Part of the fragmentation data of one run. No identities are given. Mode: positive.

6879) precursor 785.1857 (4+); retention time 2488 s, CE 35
752.4974/194
774.2062/200
953.9570/146
1861.3606/567
1865.5194/130
1942.1832/1000
1950.5143/236
1969.8053/137
1970.4177/152
1976.7843/985
1982.4382/140
1993.1672/485
1994.1022/520
1996.2723/555

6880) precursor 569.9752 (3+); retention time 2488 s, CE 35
219.1647/52
247.0958/106
318.1157/54
488.3359/247
696.2027/620
697.1624/112
731.7124/1000
732.6025/258

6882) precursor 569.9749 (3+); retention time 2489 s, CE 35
219.0862/37
247.0172/90
318.1125/68
488.0490/114
488.7232/127
696.2160/595
697.2418/111
731.7039/1000
732.6153/235

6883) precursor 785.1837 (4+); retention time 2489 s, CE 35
1903.6586/893
1904.6215/734
1916.8102/348
1930.5189/204
1961.0022/514
1963.1525/1000
1964.1764/617
1967.2958/402
1973.8492/424
1975.6858/323
1983.2689/403
1985.3568/482
1990.7831/215
1997.7346/734

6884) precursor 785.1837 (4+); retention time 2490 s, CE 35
715.9380/797
747.0170/417
747.7322/254
752.4737/452
771.7252/285
773.5815/359
914.5904/212
954.1232/392
1931.8435/348
1949.1541/682
1954.3485/265
1967.9537/352
1971.2628/1000
1986.4729/753

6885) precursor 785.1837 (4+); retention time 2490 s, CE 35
762.2226/104
766.6041/83
767.9628/151
771.7481/95
857.1357/111
1874.7179/260
1881.1965/82
1919.1073/275
1925.9418/250
1927.1877/565
1966.4401/97
1970.7024/109
1990.5675/216
1997.1737/1000

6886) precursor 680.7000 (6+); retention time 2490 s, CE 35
548.4476/119
566.3563/78
566.9813/84
571.3676/290
572.4707/76
626.6828/79
698.7009/67
702.5218/1000
737.7017/500
743.2090/83
792.8481/312
921.6110/87
1930.4114/69
1980.4535/97

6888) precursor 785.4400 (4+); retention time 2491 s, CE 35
715.7851/390
752.5350/626
770.2474/137
914.6623/184
930.4177/387
954.1351/1000
1003.1277/237
1942.0939/331
1944.3943/773
1960.6941/257
1983.5414/286
1985.9144/302
1990.5901/177
1994.5165/135

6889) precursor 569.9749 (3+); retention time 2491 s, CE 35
219.2007/41
246.9874/88
318.0933/58
488.0508/122
488.6653/126
696.2026/588
697.1668/107
731.7056/1000
732.5960/263

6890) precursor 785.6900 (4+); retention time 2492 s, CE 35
697.9987/158
715.8342/530
752.5472/917
817.8062/192
887.7678/109
897.7446/148
914.6872/113
930.5202/203
954.1050/1000
1003.2473/360
1874.8829/111
1941.9249/144
1971.1501/512
1981.0956/175

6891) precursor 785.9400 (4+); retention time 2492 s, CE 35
715.9107/95
752.6118/74
914.8499/109
954.1304/218
1844.7059/367
1867.8033/77
1910.2726/85
1939.1461/117
1964.9706/140
1981.5422/88
1984.2683/303
1993.5763/1000
1994.8419/542
1997.8131/507

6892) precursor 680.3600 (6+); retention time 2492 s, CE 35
566.5607/122
571.3406/334
572.5047/81
626.9468/71
640.6624/77
653.1718/71
660.4944/83
698.9128/77
702.4545/1000
737.6525/470
783.5089/78
792.7972/314
814.5052/88
1983.6317/121

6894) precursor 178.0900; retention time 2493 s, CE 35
159.9613/1000

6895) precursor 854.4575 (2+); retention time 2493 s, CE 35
565.2753/134
615.9822/154
629.9356/135
665.5871/133
687.3673/261
696.0034/1000
722.9520/242
731.6222/747
739.0823/307
788.7618/913
835.8609/160
836.6820/216
1146.7408/374
1390.7565/236

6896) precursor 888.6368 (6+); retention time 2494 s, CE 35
833.0374/277
870.6199/436
1012.9734/270
1018.9302/305
1041.5476/266
1071.4373/788
1855.9939/590
1896.3815/295
1924.1517/792
1957.2352/855
1963.3732/379
1997.7177/675
1998.3788/872
1999.5460/1000

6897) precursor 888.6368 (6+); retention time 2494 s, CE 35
866.6841/229
872.8045/149
1071.7251/208
1863.9152/295
1928.5438/199
1933.5331/178
1951.7268/536
1958.0037/244
1967.4714/308
1969.2050/1000
1971.4052/234
1976.5656/960
1994.0765/208
1997.6300/238

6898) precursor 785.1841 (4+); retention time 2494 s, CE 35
766.6805/95
771.1551/185
830.9221/99
1837.3201/94
1869.5634/189
1873.3458/109
1928.1107/145
1935.1697/118
1955.5183/108
1976.7479/493
1978.0242/236
1980.1858/166
1986.2504/597
1997.3274/1000

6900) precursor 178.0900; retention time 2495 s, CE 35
159.9972/1000

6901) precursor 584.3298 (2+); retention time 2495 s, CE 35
320.1481/188
393.1129/173
421.5582/637
471.3846/142
476.3010/300
478.1848/411
672.5006/653
673.5743/127
674.4099/145
729.4908/1000
730.5479/178
830.5278/468
842.5843/212
887.6116/199

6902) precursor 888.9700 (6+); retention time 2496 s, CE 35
795.5149/65
1071.3274/130
1891.5769/555
1949.0535/68
1949.8956/95
1959.7067/109
1967.5813/74
1978.9988/100
1983.8920/147
1987.4054/1000
1989.6627/180
1992.3639/235
1993.3795/97
1996.1158/140

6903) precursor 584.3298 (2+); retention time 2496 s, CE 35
320.2664/235
393.0831/224
421.1142/261
422.0557/525
476.4008/364
478.2631/348
672.5079/541
673.5529/210
674.3066/210
729.4852/1000
730.5294/288
830.5791/525
831.6299/146
842.5795/214

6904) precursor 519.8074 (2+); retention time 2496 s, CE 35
197.0703/182
310.2493/72
419.0701/104
422.0571/108
476.3666/93
511.0515/296
672.4890/399
673.4641/112
703.5977/74
729.5361/581
730.6487/141
819.6323/155
842.5759/1000
843.6824/313

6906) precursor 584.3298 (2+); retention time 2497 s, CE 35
320.2652/150
393.1776/154
421.5584/514
476.4445/355
478.2296/367
566.3074/108
672.5130/607
673.6597/91
674.4601/141
729.5278/1000
730.5790/102
830.5872/523
842.5818/217
887.5828/180

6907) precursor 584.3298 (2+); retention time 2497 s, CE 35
320.1615/256
421.3329/453
422.0823/490
476.3736/396
478.3657/350
672.4940/590
673.5223/221
674.3279/238
729.5543/1000
730.5204/439
830.5823/548
831.5991/186
842.5652/196
887.5950/208

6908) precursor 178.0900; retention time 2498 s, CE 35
159.9943/1000

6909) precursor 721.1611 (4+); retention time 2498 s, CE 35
613.7828/414
682.7689/610
693.0530/537
697.3474/762
772.4000/1000
791.5203/341
814.4450/332
829.0080/336
861.8504/350
885.2575/674
927.5923/492
988.8098/332
1158.0278/736
1158.9143/341

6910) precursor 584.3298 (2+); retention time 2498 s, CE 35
320.2733/282
421.2391/383
422.0673/522
471.6025/224
476.3589/372
478.3482/382
672.5451/564
673.5178/252
674.3340/370
729.5712/1000
730.4904/439
830.5616/613
831.5748/235
842.5704/200

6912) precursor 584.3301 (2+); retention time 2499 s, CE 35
320.1708/171
393.0532/190
421.1201/224
421.9498/362
471.4958/109
476.3638/304
478.2993/311
672.4715/495
674.3018/163
729.5314/1000
730.5261/119
830.5916/445
842.5707/181
887.6053/177

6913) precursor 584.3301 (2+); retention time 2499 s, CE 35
320.2496/278
393.0563/186
421.1286/275
421.9824/465
476.4034/362
478.2972/299
672.5161/592
673.5837/208
729.5137/1000
730.5464/344
830.5598/499
831.5461/197
842.5796/224
887.6058/186

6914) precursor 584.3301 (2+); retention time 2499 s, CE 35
320.2139/340
393.0623/188
421.5502/686
422.4008/249
476.3530/386
478.3171/297
672.4910/610
673.5065/319
674.3864/273
729.4899/1000
730.5150/456
830.5373/555
831.6190/263
887.6340/189

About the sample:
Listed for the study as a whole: food metagenome, blank sample
Instrument: LTQ-FT (Thermo Fisher Scientific)
Sample: organism: food metagenome; food: Bread
Dataset: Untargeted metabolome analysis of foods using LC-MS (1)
